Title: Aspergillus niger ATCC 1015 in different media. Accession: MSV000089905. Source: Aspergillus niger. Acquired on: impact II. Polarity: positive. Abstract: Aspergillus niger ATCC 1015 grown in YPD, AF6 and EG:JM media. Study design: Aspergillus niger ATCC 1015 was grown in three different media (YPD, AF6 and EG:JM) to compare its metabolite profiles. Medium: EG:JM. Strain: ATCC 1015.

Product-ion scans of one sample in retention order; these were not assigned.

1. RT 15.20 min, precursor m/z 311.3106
309.127; 33
297.218; 19
297.146; 19
295.224; 46
288.912; 19
286.921; 26
285.865; 24
283.866; 59
279.229; 24
277.213; 64
273.064; 25
272.878; 56
272.034; 18
271.867; 21
271.258; 23
269.848; 22
266.862; 19
266.842; 26
266.055; 23
265.855; 42
262.027; 20
256.260; 100
255.866; 26
254.865; 96
249.858; 25
248.980; 21
241.879; 19
227.833; 24
224.017; 39
215.921; 18
212.042; 24
211.141; 22
203.899; 20
195.957; 18
155.982; 18
141.953; 26

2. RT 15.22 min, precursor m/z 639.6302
639.632; 20
606.430; 35
605.422; 16
591.535; 11
585.349; 12
507.319; 16
464.794; 11
464.737; 15
462.728; 11
423.953; 14
405.320; 16
394.087; 11
388.317; 16
382.784; 13
369.793; 12
355.884; 11
340.855; 11
339.194; 16
331.303; 13
330.324; 39
329.321; 87
312.311; 19
311.309; 100
311.160; 16
309.292; 11
292.059; 11
282.271; 12
269.261; 14
241.232; 21
237.955; 12
209.005; 12
199.184; 19
193.013; 18
178.998; 12
149.040; 32
133.043; 20

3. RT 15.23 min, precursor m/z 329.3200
327.294; 15
326.297; 12
325.289; 20
311.311; 24
303.285; 34
293.208; 14
292.010; 16
286.282; 18
285.824; 21
285.275; 100
283.279; 15
282.882; 12
272.877; 24
270.276; 20
267.896; 18
265.250; 15
264.869; 13
262.801; 14
255.824; 17
250.997; 17
248.854; 36
246.859; 48
245.802; 21
244.863; 12
244.793; 41
243.879; 13
242.040; 19
241.888; 12
227.195; 13
226.061; 14
201.951; 20
187.936; 12
183.096; 29
174.987; 29
121.059; 18
116.046; 13

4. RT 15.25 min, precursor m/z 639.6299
639.630; 100
633.786; 1
623.439; 1
613.082; 1
607.426; 2
606.430; 4
605.429; 7
593.162; 1
573.813; 1
553.243; 1
539.834; 1
530.592; 1
528.748; 2
528.087; 2
523.689; 2
513.650; 1
509.319; 1
508.319; 3
507.317; 7
505.657; 1
465.052; 2
457.885; 1
414.806; 1
406.321; 2
387.308; 2
371.317; 4
339.190; 1
339.069; 1
330.324; 4
329.322; 10
312.315; 3
311.311; 10
310.156; 2
259.161; 1
133.047; 2
119.030; 1

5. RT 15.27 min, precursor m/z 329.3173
327.030; 25
326.338; 27
326.292; 41
303.287; 28
290.853; 28
285.273; 54
272.875; 54
270.278; 26
268.840; 25
266.865; 33
264.869; 31
262.807; 51
262.006; 23
254.864; 64
250.876; 30
248.856; 55
246.858; 95
244.793; 100
243.803; 34
242.059; 38
238.850; 28
235.835; 34
233.887; 26
227.199; 23
220.840; 27
213.883; 26
213.158; 23
212.898; 33
211.165; 24
210.087; 26
201.950; 60
197.045; 28
191.016; 35
170.907; 23
158.955; 45
149.934; 33

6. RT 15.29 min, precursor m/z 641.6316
641.634; 25
639.631; 100
607.425; 4
606.430; 9
605.427; 8
600.070; 2
560.717; 2
555.780; 2
541.689; 2
539.844; 2
509.318; 2
508.728; 2
508.319; 5
507.316; 3
506.831; 2
496.794; 2
492.104; 2
486.680; 2
485.859; 2
480.865; 2
457.956; 2
447.727; 2
425.991; 2
405.321; 3
403.345; 5
385.334; 2
378.859; 2
371.312; 2
341.303; 2
330.322; 2
329.321; 9
319.987; 2
312.312; 4
311.311; 12
286.268; 2
283.020; 2

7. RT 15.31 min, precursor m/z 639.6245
605.428; 19
517.974; 13
475.103; 9
470.670; 9
447.871; 10
394.805; 10
384.815; 12
371.312; 18
365.141; 10
364.994; 11
355.190; 10
339.192; 11
337.184; 16
330.323; 21
329.321; 50
325.009; 10
312.313; 16
311.309; 100
311.272; 12
310.158; 9
309.147; 16
295.280; 11
273.258; 15
271.069; 11
263.028; 10
241.230; 15
231.035; 10
227.216; 14
199.182; 13
197.045; 10
194.990; 18
181.189; 18
171.150; 26
143.118; 22
133.043; 32
119.027; 35

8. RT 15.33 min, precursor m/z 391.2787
314.789; 8
312.775; 11
311.161; 13
310.159; 8
309.147; 25
294.772; 8
293.813; 10
291.786; 8
280.922; 8
279.183; 12
269.938; 7
264.881; 7
263.837; 9
261.847; 8
260.936; 11
252.077; 10
249.874; 8
243.822; 7
238.060; 14
237.077; 8
236.845; 7
234.895; 7
228.972; 8
218.792; 8
212.884; 8
201.863; 8
198.992; 13
172.926; 8
172.855; 8
169.998; 11
169.899; 7
154.070; 10
150.975; 10
150.020; 13
149.018; 100
139.081; 8

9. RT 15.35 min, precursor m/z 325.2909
325.290; 100
303.829; 14
301.832; 15
286.281; 19
285.275; 60
284.294; 14
283.822; 46
282.276; 12
279.090; 28
276.870; 13
275.884; 29
270.276; 22
267.267; 18
266.862; 23
265.850; 12
262.800; 12
261.816; 11
260.807; 21
258.861; 18
246.856; 25
246.790; 11
244.792; 23
243.879; 14
243.804; 27
242.796; 46
240.799; 17
237.108; 13
234.855; 17
221.020; 13
209.942; 12
208.940; 29
198.030; 12
190.927; 11
183.096; 18
174.986; 24
161.124; 14

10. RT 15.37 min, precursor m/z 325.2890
325.289; 51
298.261; 53
280.095; 40
279.090; 86
278.839; 43
270.277; 54
264.932; 44
247.845; 40
244.984; 40
236.852; 52
229.868; 73
226.868; 63
215.861; 42
211.979; 39
208.937; 100
208.911; 66
207.828; 78
205.010; 44
203.896; 75
201.040; 61
200.871; 44
199.950; 46
198.005; 39
197.955; 84
192.976; 46
192.841; 48
190.867; 87
186.899; 42
181.961; 42
181.129; 40
180.839; 54
179.871; 42
177.940; 40
172.859; 44
165.120; 39
162.827; 77

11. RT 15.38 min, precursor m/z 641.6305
641.631; 18
639.630; 100
606.430; 4
605.424; 3
604.199; 1
602.952; 1
567.111; 1
553.706; 1
552.154; 1
544.969; 1
529.158; 1
508.775; 1
508.323; 1
507.316; 5
506.794; 1
496.707; 1
493.061; 2
469.742; 2
464.787; 1
405.320; 1
403.342; 2
387.310; 3
372.319; 1
371.317; 3
370.158; 1
336.838; 1
330.324; 2
329.321; 7
313.293; 2
312.806; 1
312.315; 3
311.310; 10
221.029; 1
183.917; 1
170.058; 2
159.079; 1

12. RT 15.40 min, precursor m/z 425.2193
358.207; 18
346.158; 19
340.199; 18
316.793; 23
311.165; 18
307.763; 22
302.917; 30
295.193; 25
285.896; 17
284.841; 19
281.219; 16
274.834; 19
267.099; 27
266.904; 21
266.860; 18
266.167; 21
260.860; 20
244.934; 18
241.051; 16
240.077; 21
224.050; 27
212.046; 19
211.140; 20
208.898; 16
195.898; 17
194.072; 18
190.952; 28
180.928; 17
177.942; 16
169.997; 100
169.973; 17
166.001; 31
142.972; 18
141.967; 22
141.951; 19
131.923; 34

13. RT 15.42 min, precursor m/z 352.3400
336.195; 47
310.848; 41
309.149; 44
301.009; 40
296.898; 44
280.129; 100
278.828; 41
266.327; 46
264.834; 40
263.044; 42
257.877; 49
247.882; 41
232.857; 43
230.862; 47
228.200; 44
227.198; 83
223.050; 48
221.848; 72
220.857; 52
217.958; 55
212.064; 48
211.140; 63
210.002; 42
208.832; 51
205.971; 39
203.176; 74
202.868; 54
200.182; 39
199.855; 45
197.796; 92
191.967; 56
191.034; 40
188.051; 39
185.170; 61
183.981; 44
161.094; 39

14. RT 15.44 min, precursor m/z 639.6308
639.630; 100
620.020; 2
616.972; 1
608.432; 2
607.429; 2
606.433; 4
605.750; 1
605.428; 8
604.068; 1
577.704; 1
575.809; 1
565.762; 1
553.124; 1
546.966; 2
527.340; 1
526.327; 2
509.321; 2
508.317; 2
507.315; 7
497.750; 2
493.677; 1
460.901; 1
435.331; 1
405.320; 2
403.339; 2
387.306; 2
372.316; 3
331.313; 2
330.326; 3
329.321; 7
312.314; 2
311.310; 16
208.090; 2
149.037; 2
133.043; 2
120.074; 2

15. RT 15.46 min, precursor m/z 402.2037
362.021; 44
348.842; 46
335.801; 61
323.803; 43
318.857; 47
305.843; 52
296.968; 43
296.760; 49
294.854; 48
288.854; 44
286.870; 65
270.839; 70
268.825; 74
262.985; 43
252.822; 44
249.860; 73
243.967; 49
241.041; 45
238.062; 44
231.890; 44
228.228; 51
228.129; 50
227.886; 44
225.040; 46
211.141; 51
210.910; 47
206.149; 42
205.946; 62
204.964; 45
203.901; 44
198.035; 45
197.999; 61
197.023; 64
169.012; 81
160.984; 57
154.997; 100

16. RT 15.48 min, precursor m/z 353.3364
331.319; 4
330.325; 14
329.321; 66
312.314; 21
311.310; 100
310.297; 5
309.294; 17
287.272; 4
281.261; 8
273.258; 5
269.261; 6
260.244; 7
259.240; 7
255.247; 6
246.859; 5
245.225; 12
242.234; 6
241.230; 10
231.212; 4
227.214; 15
225.200; 6
218.927; 4
213.199; 15
211.180; 7
211.138; 6
199.181; 19
197.168; 10
175.146; 7
171.152; 15
169.135; 6
167.174; 4
157.135; 5
143.120; 5
139.141; 5
127.088; 7
125.126; 7

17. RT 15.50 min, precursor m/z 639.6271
639.633; 32
605.427; 18
532.151; 15
507.321; 21
452.437; 16
438.780; 16
405.319; 17
387.318; 15
371.314; 27
355.692; 14
352.745; 15
330.326; 24
329.321; 100
318.790; 15
313.287; 25
312.312; 31
311.311; 78
309.292; 14
309.133; 33
307.119; 14
299.811; 14
295.276; 17
283.281; 19
255.251; 16
241.232; 20
227.216; 14
213.197; 36
190.165; 22
186.171; 16
171.151; 21
149.040; 25
135.025; 39
133.044; 32
127.088; 21
120.029; 17
119.030; 38

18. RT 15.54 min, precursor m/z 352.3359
341.233; 59
308.156; 49
307.132; 49
296.163; 49
267.079; 56
256.975; 44
254.865; 57
253.233; 55
252.870; 63
251.842; 51
239.816; 56
237.029; 53
235.867; 59
233.831; 61
232.765; 64
227.944; 58
227.200; 70
226.061; 45
225.066; 48
216.000; 49
209.018; 59
204.031; 45
203.923; 71
201.859; 53
200.981; 56
190.954; 50
183.110; 44
171.874; 65
166.057; 44
164.983; 49
156.975; 68
155.965; 50
143.120; 100
141.965; 46
130.067; 46
127.091; 51

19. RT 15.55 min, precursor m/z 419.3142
416.405; 30
400.993; 30
379.156; 31
360.212; 29
357.205; 69
348.799; 38
347.852; 31
341.196; 75
339.196; 84
337.790; 31
335.189; 50
329.810; 30
323.801; 34
322.819; 47
316.003; 39
310.157; 44
309.931; 30
304.835; 30
301.795; 29
299.814; 33
289.083; 29
288.824; 47
276.835; 29
271.149; 49
269.118; 31
262.075; 37
261.136; 28
254.093; 31
248.902; 44
241.965; 29
240.077; 61
231.958; 28
211.139; 100
167.028; 31
149.015; 41
133.027; 32

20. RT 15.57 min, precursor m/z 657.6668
640.640; 42
639.629; 100
574.343; 34
551.323; 41
538.533; 35
534.023; 34
524.093; 31
485.085; 31
466.750; 36
434.938; 31
429.135; 31
415.082; 32
406.922; 36
400.755; 32
383.815; 36
378.986; 31
377.737; 37
371.317; 40
330.323; 38
329.324; 80
323.061; 35
314.274; 38
312.312; 40
311.312; 88
310.159; 47
305.023; 31
292.886; 35
275.000; 32
227.096; 33
227.062; 41
213.156; 37
211.139; 36
202.024; 31
186.167; 31
125.127; 47
119.027; 32

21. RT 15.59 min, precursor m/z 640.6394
640.632; 100
625.438; 2
606.430; 2
605.425; 8
604.069; 2
596.341; 2
565.646; 2
521.809; 2
518.833; 2
510.696; 2
510.322; 2
509.322; 2
508.328; 4
507.318; 15
493.823; 2
479.943; 3
451.053; 2
405.323; 3
403.336; 3
387.308; 5
371.315; 10
370.815; 2
355.139; 3
338.016; 2
335.192; 3
332.303; 2
331.307; 2
330.322; 5
330.172; 2
329.321; 13
322.824; 2
312.313; 5
311.310; 19
185.171; 2
151.039; 2
119.028; 2

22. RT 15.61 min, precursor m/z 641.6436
639.631; 19
605.426; 31
514.243; 15
474.356; 15
460.105; 17
424.288; 15
372.902; 15
342.953; 15
339.196; 18
331.299; 22
330.324; 51
329.321; 100
318.793; 19
313.289; 19
312.850; 16
312.309; 40
311.311; 91
310.299; 23
299.902; 16
283.074; 16
281.260; 28
269.264; 16
249.252; 23
245.227; 22
225.041; 17
200.186; 17
178.996; 27
178.116; 19
173.977; 16
157.135; 38
150.042; 32
149.039; 45
143.119; 23
134.044; 29
133.045; 38
119.027; 15

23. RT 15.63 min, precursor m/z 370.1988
368.387; 34
367.176; 17
354.003; 19
346.081; 23
345.828; 20
344.865; 19
332.854; 18
331.875; 33
327.854; 25
310.155; 27
308.140; 25
291.817; 16
286.919; 17
281.828; 21
256.009; 19
254.092; 26
253.995; 96
252.095; 17
250.996; 19
241.984; 18
240.078; 24
236.851; 18
227.124; 100
226.060; 45
225.158; 17
215.973; 55
212.046; 45
198.028; 28
184.013; 27
183.096; 21
169.997; 20
165.085; 63
155.981; 20
129.048; 44
121.059; 22
111.037; 21

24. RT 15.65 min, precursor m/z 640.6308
640.633; 100
623.446; 4
617.868; 2
616.973; 2
607.428; 2
606.430; 5
605.429; 5
584.515; 2
546.081; 3
527.854; 2
525.325; 2
509.319; 3
508.324; 6
507.317; 8
471.750; 2
452.819; 2
424.828; 2
406.320; 3
403.342; 5
402.796; 2
387.308; 2
385.328; 2
371.317; 4
339.193; 2
330.321; 4
329.321; 15
313.317; 4
313.290; 3
311.309; 14
302.800; 2
275.959; 2
239.233; 2
200.187; 2
180.093; 2
149.041; 2
133.044; 4

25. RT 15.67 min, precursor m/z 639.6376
639.630; 100
625.443; 1
609.575; 1
608.417; 1
607.428; 3
606.430; 4
605.427; 8
562.632; 1
553.823; 1
548.668; 1
546.216; 1
510.320; 1
508.750; 1
508.315; 3
507.317; 8
505.810; 1
494.904; 1
494.719; 2
471.752; 1
432.876; 1
421.988; 1
405.322; 2
388.313; 1
387.305; 2
383.887; 2
372.316; 1
338.191; 1
330.323; 3
329.321; 10
311.312; 8
310.157; 2
302.008; 1
277.953; 1
219.093; 1
211.140; 2
149.038; 1

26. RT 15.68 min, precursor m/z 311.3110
288.838; 17
286.853; 15
266.837; 15
258.952; 15
256.260; 100
255.882; 14
244.091; 13
237.986; 14
234.914; 16
234.824; 13
228.870; 24
225.871; 22
225.014; 14
222.225; 14
221.865; 15
220.172; 15
204.888; 13
204.004; 23
197.013; 13
184.862; 13
180.864; 14
179.955; 13
169.903; 14
169.863; 18
168.911; 13
168.894; 19
168.059; 26
165.942; 18
164.869; 39
163.826; 13
139.985; 23
137.972; 13
137.912; 14
133.914; 14
131.047; 13
115.034; 16

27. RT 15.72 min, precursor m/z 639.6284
639.630; 100
636.255; 1
624.441; 2
608.433; 1
607.430; 3
606.428; 4
605.428; 9
604.573; 1
596.130; 2
579.152; 1
564.038; 1
555.574; 1
522.712; 1
511.310; 1
508.315; 3
507.315; 8
493.739; 1
478.148; 1
405.319; 2
403.347; 1
387.307; 2
385.322; 1
381.793; 1
371.315; 4
343.832; 1
339.191; 1
336.938; 1
330.323; 1
329.321; 7
312.314; 5
311.311; 6
285.893; 1
269.008; 1
264.224; 1
207.109; 1
149.042; 1

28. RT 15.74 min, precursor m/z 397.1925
393.295; 17
385.204; 17
378.319; 25
356.199; 19
356.062; 28
336.172; 17
335.189; 49
333.174; 19
330.175; 19
322.149; 20
315.744; 18
313.163; 62
312.165; 36
311.162; 56
310.844; 26
310.157; 100
309.144; 18
284.860; 21
282.122; 23
275.993; 19
266.165; 22
252.076; 27
240.079; 18
238.082; 19
234.051; 21
233.042; 22
229.043; 20
226.058; 27
221.958; 26
212.044; 17
205.983; 20
198.029; 17
195.117; 50
184.011; 63
169.997; 23
141.953; 22

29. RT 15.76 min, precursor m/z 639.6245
639.629; 100
630.228; 1
623.435; 2
607.428; 2
606.428; 8
605.428; 6
584.818; 1
551.079; 1
539.785; 1
539.636; 1
516.744; 1
509.315; 2
508.318; 4
507.315; 5
456.788; 1
454.699; 1
453.047; 1
405.324; 3
387.307; 2
385.331; 2
383.105; 1
372.315; 1
371.314; 4
364.783; 1
330.327; 3
329.322; 8
313.311; 1
312.311; 4
311.309; 8
311.158; 1
306.095; 1
211.139; 3
171.151; 1
149.039; 2
133.046; 2
127.086; 1

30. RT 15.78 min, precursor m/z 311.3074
302.996; 23
293.864; 33
280.834; 30
279.228; 41
269.957; 20
265.120; 21
263.230; 21
258.861; 21
257.265; 32
256.860; 40
256.260; 100
255.866; 25
254.865; 58
254.241; 28
250.898; 39
249.179; 30
248.971; 23
248.831; 27
243.876; 23
238.918; 22
232.992; 25
227.950; 34
227.195; 19
223.847; 24
221.916; 21
215.877; 24
204.864; 21
202.891; 26
200.197; 20
198.990; 19
185.889; 23
184.903; 20
178.938; 20
178.000; 21
154.936; 21
141.952; 61

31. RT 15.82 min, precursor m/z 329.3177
327.073; 26
286.277; 24
285.277; 47
277.209; 40
270.274; 51
268.891; 27
268.139; 23
267.268; 28
267.057; 25
265.249; 25
264.874; 26
263.813; 29
262.807; 34
258.854; 38
255.230; 24
254.865; 53
253.879; 27
250.828; 24
246.859; 100
244.793; 36
235.830; 27
229.888; 23
226.868; 43
225.040; 35
213.861; 31
208.941; 36
204.932; 34
202.868; 71
201.950; 38
196.971; 25
178.991; 23
176.985; 23
174.986; 34
163.973; 26
158.955; 27
142.942; 25

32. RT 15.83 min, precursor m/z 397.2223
392.178; 33
356.069; 45
353.809; 29
353.059; 28
337.178; 35
335.191; 53
333.174; 38
330.848; 32
330.178; 29
319.171; 35
318.810; 30
317.838; 37
314.807; 32
313.166; 95
311.161; 61
310.871; 27
310.157; 100
302.855; 27
301.893; 29
288.852; 28
279.917; 42
271.153; 34
269.040; 28
268.107; 34
266.164; 37
260.906; 30
252.828; 49
240.074; 30
227.196; 54
227.063; 36
226.059; 86
224.116; 42
212.044; 38
195.120; 65
184.013; 80
169.995; 50

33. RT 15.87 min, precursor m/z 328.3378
326.295; 17
325.290; 85
313.270; 14
308.932; 10
308.869; 12
301.836; 11
290.882; 11
286.278; 24
285.277; 100
283.824; 18
282.274; 16
270.276; 23
267.262; 10
266.841; 10
262.805; 11
260.808; 20
253.994; 16
251.048; 10
250.993; 10
250.052; 12
248.856; 18
246.861; 18
245.853; 12
244.794; 22
242.800; 10
239.233; 14
237.111; 14
231.849; 10
228.973; 9
209.113; 12
201.180; 16
192.093; 10
183.098; 16
174.989; 20
158.957; 9
113.027; 10

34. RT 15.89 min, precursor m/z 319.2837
317.125; 12
279.091; 47
275.950; 14
268.132; 14
262.866; 21
259.874; 14
258.811; 18
256.260; 100
254.017; 13
252.872; 17
243.030; 12
240.076; 14
238.828; 25
237.862; 13
234.860; 14
231.895; 14
230.947; 15
230.909; 12
230.886; 14
221.015; 12
219.929; 21
218.929; 15
217.857; 19
214.946; 22
214.893; 12
205.102; 19
204.895; 17
189.160; 12
187.145; 13
179.940; 12
178.919; 16
172.857; 22
166.938; 15
156.915; 18
156.131; 13
149.936; 15

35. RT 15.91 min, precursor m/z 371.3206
368.387; 100
307.073; 68
293.788; 36
287.021; 49
285.894; 36
264.751; 32
260.917; 31
260.893; 32
258.945; 32
256.829; 40
255.090; 34
255.001; 46
253.994; 94
251.829; 35
250.845; 46
248.832; 31
246.974; 32
246.906; 53
244.792; 36
240.959; 34
230.044; 35
226.000; 42
216.797; 50
215.973; 32
210.004; 35
204.128; 36
183.975; 36
180.018; 32
176.001; 31
171.115; 38
169.997; 37
166.001; 35
152.983; 50
119.080; 31
117.989; 32
111.037; 53

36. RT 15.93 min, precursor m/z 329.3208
290.353; 43
286.854; 35
280.879; 34
270.276; 74
264.163; 35
254.868; 70
248.853; 49
244.795; 100
243.002; 36
239.104; 38
236.242; 47
234.849; 41
227.198; 38
223.937; 47
213.928; 52
203.859; 34
201.846; 34
200.864; 53
197.008; 36
182.835; 58
174.904; 39
172.856; 92
170.016; 45
169.901; 41
169.009; 36
166.998; 42
165.016; 38
164.871; 33
159.996; 33
158.957; 32
150.903; 34
149.968; 33
147.949; 36
140.993; 42
140.957; 36
139.977; 41

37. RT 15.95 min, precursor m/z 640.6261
640.633; 100
606.430; 19
605.430; 21
587.842; 4
524.677; 4
511.091; 5
508.318; 11
507.316; 17
463.100; 7
447.062; 4
406.320; 5
388.308; 9
387.310; 10
385.332; 4
380.849; 4
372.317; 6
371.311; 9
332.306; 8
331.328; 6
331.301; 7
330.323; 20
329.320; 82
313.310; 6
313.290; 4
312.312; 18
311.310; 94
310.298; 4
310.153; 4
309.295; 6
277.067; 4
267.263; 4
208.092; 4
199.179; 5
185.166; 8
149.039; 11
133.043; 17

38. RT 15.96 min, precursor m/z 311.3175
309.128; 23
308.138; 18
294.238; 23
291.883; 20
290.886; 17
290.099; 21
286.915; 31
279.227; 36
278.218; 18
277.211; 31
273.879; 17
272.876; 78
272.216; 17
268.910; 22
267.856; 16
267.055; 18
259.857; 17
258.858; 19
256.893; 21
256.260; 100
254.863; 42
254.244; 35
248.830; 16
242.841; 25
241.194; 19
233.854; 17
224.872; 19
224.830; 17
221.017; 27
219.019; 16
217.079; 17
211.105; 16
200.087; 20
183.097; 19
140.982; 17
115.068; 17

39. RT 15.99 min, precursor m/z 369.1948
353.003; 32
297.867; 29
288.052; 32
285.010; 35
267.236; 33
256.260; 32
253.993; 100
248.889; 34
247.879; 31
245.992; 29
241.809; 28
230.044; 32
228.017; 39
217.875; 29
213.843; 47
211.939; 29
211.863; 41
210.985; 34
206.856; 28
201.995; 28
201.860; 39
200.870; 30
199.961; 28
198.963; 32
192.017; 28
191.848; 42
184.012; 31
183.071; 35
183.006; 29
172.856; 59
169.997; 32
164.993; 27
161.887; 36
160.927; 28
158.989; 28
129.049; 50

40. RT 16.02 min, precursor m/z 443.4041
443.405; 31
429.055; 22
424.180; 43
424.156; 28
423.182; 48
406.174; 30
405.174; 49
403.206; 26
402.204; 82
399.178; 27
398.196; 20
392.763; 19
390.204; 19
387.210; 27
387.155; 22
384.903; 18
379.849; 18
369.198; 50
361.879; 19
358.833; 24
357.827; 19
355.843; 22
350.925; 24
346.181; 45
345.195; 22
338.185; 27
335.056; 19
330.326; 19
328.167; 44
318.849; 24
312.172; 36
310.158; 100
303.070; 22
302.992; 18
226.060; 53
149.016; 25
